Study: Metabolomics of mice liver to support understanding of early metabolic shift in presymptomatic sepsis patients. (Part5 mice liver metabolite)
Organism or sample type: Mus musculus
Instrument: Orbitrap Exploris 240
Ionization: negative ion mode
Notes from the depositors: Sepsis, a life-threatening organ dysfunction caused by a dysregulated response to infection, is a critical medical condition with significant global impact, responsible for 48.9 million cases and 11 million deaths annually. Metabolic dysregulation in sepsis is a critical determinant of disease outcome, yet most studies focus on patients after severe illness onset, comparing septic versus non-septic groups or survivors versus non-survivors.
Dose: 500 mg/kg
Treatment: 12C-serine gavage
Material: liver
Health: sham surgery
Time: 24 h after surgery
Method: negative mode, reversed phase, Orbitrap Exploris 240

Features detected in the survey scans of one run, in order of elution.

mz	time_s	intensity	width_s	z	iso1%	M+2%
431.107	556	7.9e4	4	-	-	-
423.075	556	7.5e4	3	-	-	-
402.066	556	6.8e4	3	-	-	-
701.961	556	5.5e4	3	-	-	-
447.093	556	5.3e4	3	-	-	-
490.132	556	4.9e4	3	-	-	-
486.117	556	4.5e4	4	-	-	-
186.934	556	4.0e4	22	-	-	-
530.792	556	3.5e4	14	-	-	-
426.829	556	3.4e4	16	-	-	-
189.940	556	3.1e4	12	-	-	-
533.140	556	3.1e4	3	-	-	-
99.926	557	1.2e5	3	-	-	-
367.906	557	1.1e5	30	-	-	-
480.103	557	1.0e5	4	-	-	-
470.075	557	6.9e4	3	-	-	-
127.942	557	5.2e4	61	-	-	-
83.931	557	5.2e4	18	-	-	-
131.944	557	5.1e4	21	-	-	-
200.859	557	4.9e4	5	-	-	-
158.939	557	4.7e4	9	-	-	-
187.097	557	3.2e4	14	-	-	-
114.949	557	3.1e4	9	-	-	-
365.884	557	3.0e4	7	-	-	-
747.692	557	5.5e4	17	-	-	-
342.854	557	3.8e4	36	-	-	-
477.778	557	3.6e4	7	-	-	-
754.740	558	5.0e4	34	-	-	-
793.692	558	4.4e4	13	-	-	-
582.882	558	4.3e4	14	-	-	-
327.906	558	3.5e4	34	-	-	-
84.991	558	3.3e4	7	-	-	-
206.966	558	3.1e4	48	-	-	-
250.145	558	9.3e4	3	-	-	-
371.292	558	6.6e4	3	-	-	-
223.951	558	4.1e4	14	-	-	-
483.792	558	3.2e4	3	-	-	-
393.894	560	4.3e4	33	-	-	-
121.923	560	3.6e4	12	-	-	-
330.827	560	3.3e4	7	-	-	-
302.874	560	3.2e4	9	-	-	-
611.717	560	3.1e4	13	-	-	-
203.074	560	3.3e4	11	-	-	-
147.935	560	3.0e4	5	-	-	-
462.878	561	8.0e4	8	-	-	-
452.923	561	6.0e4	26	-	-	-
318.798	561	4.4e4	25	-	-	-
657.749	561	3.9e4	11	-	-	-
573.789	561	3.6e4	12	-	-	-
617.768	561	3.4e4	4	-	-	-
553.876	561	3.3e4	23	-	-	-
598.779	561	3.3e4	11	-	-	-
210.867	562	6.3e4	95	-	-	-
860.677	562	3.1e4	4	-	-	-
172.894	562	5.2e4	97	-	-	-
507.876	562	3.5e4	33	-	-	-
288.937	563	3.2e4	10	-	-	-
285.853	563	3.0e4	9	-	-	-
219.951	564	9.7e4	22	-	-	-
506.176	564	3.9e4	7	-	-	-
672.780	564	3.5e4	10	-	-	-
576.863	564	3.4e4	5	-	-	-
102.934	564	9.3e4	15	-	-	-
361.167	564	8.1e4	3	-	-	-
794.084	564	6.8e4	11	-	-	-
564.198	564	5.2e4	9	-	-	-
147.942	564	3.7e4	7	-	-	-
538.826	564	3.5e4	7	-	-	-
495.792	564	3.2e4	5	-	-	-
187.861	565	9.2e4	30	-	-	-
515.202	565	5.9e4	9	-	-	-
607.090	565	5.9e4	6	-	-	-
231.924	565	3.1e4	6	-	-	-
502.224	566	1.1e5	8	1	31	-
539.103	566	9.3e4	8	-	-	-
410.162	566	8.7e4	8	-	-	-
675.077	566	6.9e4	6	-	-	-
784.056	566	5.5e4	8	-	-	-
309.857	566	4.3e4	61	-	-	-
457.298	566	4.1e4	8	-	-	-
217.872	566	3.2e4	41	-	-	-
515.823	566	1.4e5	5	-	-	-
223.902	566	1.2e5	24	-	-	-
471.115	566	1.2e5	7	-	-	-
412.192	566	1.1e5	4	-	-	-
505.173	566	1.1e5	9	-	-	-
200.859	566	6.0e4	7	-	-	-
158.939	566	5.1e4	37	-	-	-
529.147	566	5.1e4	7	-	-	-
262.858	566	4.6e4	16	-	-	-
406.862	566	4.6e4	57	-	-	-
518.143	566	4.1e4	7	-	-	-
186.853	566	4.0e4	11	-	-	-
512.118	566	3.8e4	5	-	-	-
507.170	566	3.7e4	11	-	-	-
165.894	566	3.6e4	5	-	-	-
233.890	566	3.6e4	24	-	-	-
132.923	566	3.5e4	18	-	-	-
177.952	566	3.3e4	5	-	-	-
187.947	566	3.0e4	7	-	-	-
